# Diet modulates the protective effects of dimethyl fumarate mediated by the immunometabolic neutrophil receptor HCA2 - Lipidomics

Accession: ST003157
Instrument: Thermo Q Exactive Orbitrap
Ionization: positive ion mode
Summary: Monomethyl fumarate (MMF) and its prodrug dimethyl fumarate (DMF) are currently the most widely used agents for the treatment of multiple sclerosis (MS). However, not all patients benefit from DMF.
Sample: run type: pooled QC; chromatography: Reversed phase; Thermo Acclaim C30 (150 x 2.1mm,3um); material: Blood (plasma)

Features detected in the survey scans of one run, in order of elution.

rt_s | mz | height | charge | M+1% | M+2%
95 | 289.1053 | 2.4e5 | - | - | -
95 | 464.2805 | 2.2e5 | 1 | 46 | -
95 | 335.1470 | 2.0e5 | - | - | -
95 | 353.2278 | 2.0e5 | - | - | -
95 | 350.1477 | 1.4e5 | - | - | -
95 | 405.1286 | 1.0e5 | - | - | -
95 | 694.2073 | 9.7e4 | - | - | -
95 | 482.2910 | 9.0e4 | 1 | 51 | -
97 | 389.1552 | 2.5e5 | - | - | -
97 | 405.9451 | 9.0e4 | - | - | -
100 | 582.1969 | 6.5e5 | 1 | 29 | 91
100 | 586.1904 | 1.9e5 | 1 | 29 | -
100 | 471.2653 | 1.2e5 | 1 | 29 | -
100 | 618.1732 | 9.1e4 | - | - | -
101 | 316.1638 | 2.8e5 | 1 | 15 | -
101 | 753.4728 | 2.2e5 | 1 | 51 | -
101 | 538.3481 | 1.8e5 | 1 | 32 | -
101 | 756.9543 | 1.4e5 | 1 | 55 | -
101 | 346.0185 | 1.1e5 | - | - | -
101 | 435.2121 | 1.0e5 | - | - | -
101 | 411.2699 | 9.4e4 | - | - | -
101 | 769.4453 | 8.7e4 | - | - | -
101 | 734.3866 | 8.6e4 | 1 | 44 | -
103 | 761.3238 | 1.1e5 | 1 | 49 | 43
103 | 560.3319 | 9.4e4 | 1 | 40 | -
103 | 739.3410 | 9.0e4 | - | - | -
103 | 419.2381 | 8.6e4 | - | - | -
104 | 409.2540 | 6.7e5 | 1 | 22 | -
104 | 344.2776 | 5.0e5 | 1 | 23 | -
104 | 425.2277 | 3.5e5 | 1 | 24 | -
104 | 347.0157 | 1.9e5 | - | - | -
105 | 379.1286 | 3.5e5 | 1 | 28 | -
107 | 358.1993 | 2.3e5 | 1 | 19 | -
107 | 678.1941 | 1.3e5 | 1 | 36 | 22
107 | 422.2645 | 1.1e5 | 1 | 26 | -
108 | 462.2568 | 5.5e5 | 1 | 22 | -
108 | 674.1999 | 2.6e5 | 1 | 31 | 108
108 | 478.2308 | 2.0e5 | 1 | 29 | -
108 | 540.3638 | 9.7e4 | 1 | 32 | -
113 | 370.2936 | 2.1e5 | 1 | 24 | -
116 | 466.2912 | 9.7e4 | 1 | 26 | -
117 | 335.2179 | 1.4e5 | 1 | 19 | -
117 | 484.2527 | 1.1e5 | 1 | 23 | -
117 | 768.2007 | 1.1e5 | 1 | 31 | 68
119 | 439.2765 | 4.8e5 | - | - | -
119 | 489.2081 | 9.9e4 | 1 | 24 | -
127 | 305.2463 | 1.0e5 | 1 | 21 | -
129 | 566.3227 | 3.2e5 | - | - | -
131 | 542.3225 | 2.1e6 | 1 | 30 | 7
131 | 455.2711 | 2.0e6 | 1 | 30 | 4
131 | 394.3302 | 3.0e5 | 1 | 29 | -
132 | 372.3094 | 5.8e5 | 1 | 24 | -
132 | 564.3042 | 2.3e5 | 1 | 27 | -
135 | 492.3075 | 2.6e5 | 1 | 33 | -
135 | 383.2022 | 9.8e4 | - | - | -
137 | 389.9714 | 2.6e5 | - | - | -
137 | 556.2779 | 1.5e5 | - | - | -
137 | 914.3178 | 9.0e4 | - | - | -
137 | 301.1394 | 8.9e4 | - | - | -
138 | 540.3039 | 9.6e5 | 1 | 29 | -
138 | 481.2305 | 3.2e5 | 1 | 25 | -
138 | 506.2625 | 2.9e5 | 1 | 24 | -
138 | 1007.6036 | 1.0e5 | - | - | -
140 | 490.2884 | 2.0e6 | 1 | 24 | -
140 | 450.2957 | 6.3e5 | 1 | 30 | -
140 | 431.2149 | 5.5e5 | 1 | 22 | -
140 | 739.4938 | 4.7e5 | 1 | 45 | 11
140 | 500.3112 | 2.4e5 | 1 | 33 | -
140 | 506.3221 | 2.0e5 | - | - | -
140 | 643.2829 | 1.7e5 | - | - | -
140 | 558.2749 | 1.3e5 | - | - | -
140 | 857.2716 | 1.1e5 | - | - | -
140 | 778.2390 | 8.6e4 | - | - | -
141 | 398.3244 | 4.6e5 | 1 | 26 | -
141 | 603.2902 | 3.1e5 | 1 | 35 | -
141 | 471.2654 | 3.0e5 | 1 | 24 | -
141 | 411.0918 | 2.8e5 | 1 | 26 | -
141 | 621.3011 | 2.5e5 | 1 | 39 | -
141 | 665.2649 | 1.4e5 | 1 | 43 | -
141 | 924.8179 | 1.2e5 | - | - | -
141 | 947.5890 | 1.1e5 | 1 | 64 | -
141 | 933.9132 | 1.0e5 | - | - | -
141 | 734.4656 | 9.7e4 | - | - | -
141 | 825.1809 | 8.9e4 | - | - | -
143 | 812.5208 | 1.3e5 | - | - | -
144 | 983.6038 | 2.4e5 | - | - | -
144 | 1057.6187 | 1.7e5 | - | - | -
144 | 881.8026 | 1.6e5 | - | - | -
144 | 846.5316 | 1.4e5 | - | - | -
146 | 913.5667 | 5.6e5 | - | - | -
148 | 531.2453 | 2.4e6 | 1 | 34 | -
148 | 476.3110 | 1.7e6 | 1 | 27 | -
148 | 457.2301 | 1.7e6 | 1 | 23 | -
148 | 550.3261 | 1.6e6 | 1 | 43 | -
148 | 1083.6324 | 1.3e6 | 1 | 74 | -
148 | 606.2924 | 1.2e6 | - | - | -
148 | 1009.6172 | 8.9e5 | 1 | 47 | -
148 | 1157.6479 | 8.6e5 | 1 | 64 | -
148 | 532.2770 | 6.1e5 | - | - | -
148 | 448.3394 | 5.0e5 | - | - | -
148 | 884.2165 | 4.7e5 | - | - | -
148 | 987.6341 | 4.7e5 | - | - | -
148 | 825.8507 | 2.5e5 | - | - | -
148 | 534.3144 | 2.3e5 | - | - | -
150 | 1133.6481 | 3.3e6 | 1 | 70 | 30
150 | 1035.6328 | 2.8e6 | 1 | 63 | -
150 | 512.3318 | 2.7e6 | 1 | 29 | -
150 | 1059.6328 | 2.6e6 | 1 | 57 | -
150 | 424.3393 | 8.3e5 | - | - | -
150 | 904.0656 | 4.2e5 | - | - | -
151 | 582.2918 | 2.7e6 | - | - | -
151 | 1037.6482 | 2.5e6 | 1 | 48 | -
151 | 526.2906 | 9.0e5 | - | - | -
151 | 634.3048 | 6.7e5 | - | - | -
151 | 712.2004 | 5.1e5 | - | - | -
154 | 1013.6502 | 2.3e6 | 1 | 44 | -
154 | 1153.6349 | 1.6e6 | 1 | 73 | -
154 | 1177.6354 | 5.8e5 | - | - | -
157 | 1073.6482 | 1.9e6 | 2 | 186 | -
157 | 814.4850 | 1.4e6 | - | - | -
157 | 1628.9763 | 1.4e6 | 1 | 120 | -
157 | 1102.6245 | 1.2e6 | - | - | -
157 | 1101.6193 | 1.0e6 | - | - | -
157 | 1146.6198 | 9.7e5 | - | - | -
157 | 869.2055 | 7.9e5 | 3 | 97 | -
157 | 1104.6323 | 7.7e5 | - | - | -
157 | 825.5149 | 5.9e5 | - | - | -
157 | 891.7993 | 5.7e5 | - | - | -
158 | 1581.9787 | 4.0e6 | 1 | 59 | -
158 | 1605.9803 | 3.5e6 | 1 | 45 | -
158 | 1062.1504 | 2.6e6 | - | - | -
158 | 502.2894 | 2.6e6 | 1 | 28 | -
158 | 1077.6216 | 2.0e6 | 1 | 89 | -
158 | 898.8928 | 8.7e5 | - | - | -
158 | 810.5041 | 8.5e5 | - | - | -
158 | 840.1907 | 6.5e5 | - | - | -
158 | 604.2875 | 6.2e5 | - | - | -
158 | 865.3376 | 5.1e5 | - | - | -
158 | 337.2712 | 5.0e5 | - | - | -
161 | 558.2920 | 3.8e6 | 1 | 29 | 14
161 | 1129.6351 | 3.1e6 | 1 | 63 | -
161 | 610.3050 | 1.5e6 | - | - | -
161 | 801.9838 | 1.4e6 | 2 | 120 | -
161 | 1001.6509 | 1.3e6 | - | - | -
161 | 887.3193 | 8.7e5 | - | - | -
161 | 854.5313 | 8.4e5 | 3 | 89 | -
161 | 883.8823 | 7.5e5 | - | - | -
161 | 256.2980 | 4.7e5 | - | - | -
164 | 478.2898 | 2.6e6 | 1 | 23 | -
164 | 399.2074 | 8.5e5 | - | - | -
164 | 909.3005 | 6.8e5 | - | - | -
167 | 536.2942 | 3.1e5 | - | - | -
168 | 882.0500 | 2.6e5 | - | - | -
168 | 834.5358 | 1.8e5 | - | - | -
170 | 508.3364 | 3.9e6 | 1 | 34 | -
170 | 767.2330 | 1.4e6 | - | - | -
170 | 778.4900 | 9.5e5 | - | - | -
170 | 800.2520 | 6.0e5 | 2 | 84 | -
170 | 530.3182 | 4.4e5 | - | - | -
170 | 732.8032 | 4.2e5 | - | - | -
170 | 822.2653 | 4.1e5 | - | - | -
170 | 800.0008 | 3.5e5 | - | - | -
170 | 914.8193 | 2.6e5 | - | - | -
170 | 811.7609 | 2.6e5 | - | - | -
170 | 922.9060 | 2.5e5 | - | - | -
170 | 859.7861 | 2.2e5 | - | - | -
170 | 762.1515 | 2.0e5 | - | - | -
170 | 389.9705 | 1.5e5 | - | - | -
172 | 1037.6470 | 2.6e6 | 1 | 64 | -
172 | 800.5028 | 8.1e5 | - | - | -
172 | 778.2393 | 7.5e5 | 2 | 83 | -
172 | 688.4431 | 5.7e5 | 3 | 133 | -
172 | 745.7218 | 5.1e5 | - | - | -
172 | 789.7470 | 4.8e5 | - | - | -
172 | 905.2341 | 3.1e5 | - | - | -
172 | 898.5561 | 2.9e5 | - | - | -
172 | 934.5834 | 2.4e5 | 3 | 119 | -
174 | 400.3391 | 2.1e6 | 1 | 28 | -
174 | 1088.6670 | 1.8e6 | - | - | -
174 | 528.3409 | 1.2e6 | 1 | 33 | -
174 | 701.1943 | 1.2e6 | - | - | -
174 | 659.4275 | 7.8e5 | - | - | -
174 | 673.7678 | 6.6e5 | 3 | 84 | -
174 | 788.9943 | 6.5e5 | 2 | 103 | -
174 | 734.7154 | 6.4e5 | - | - | -
174 | 811.0080 | 6.1e5 | 1 | 79 | -
174 | 1002.6281 | 6.1e5 | - | - | -
174 | 979.6208 | 6.0e5 | - | - | -
174 | 767.7350 | 6.0e5 | - | - | -
174 | 1001.9574 | 5.7e5 | - | - | -
174 | 768.4938 | 5.3e5 | - | - | -
174 | 865.2077 | 4.7e5 | - | - | -
174 | 890.8927 | 4.3e5 | - | - | -
174 | 703.1183 | 4.1e5 | 3 | 170 | -
174 | 790.5056 | 3.8e5 | - | - | -
174 | 988.2858 | 3.7e5 | - | - | -
174 | 801.0073 | 3.5e5 | - | - | -
174 | 974.6178 | 3.2e5 | - | - | -
177 | 1063.6635 | 4.5e6 | - | - | -
177 | 509.2605 | 1.8e6 | 1 | 29 | -
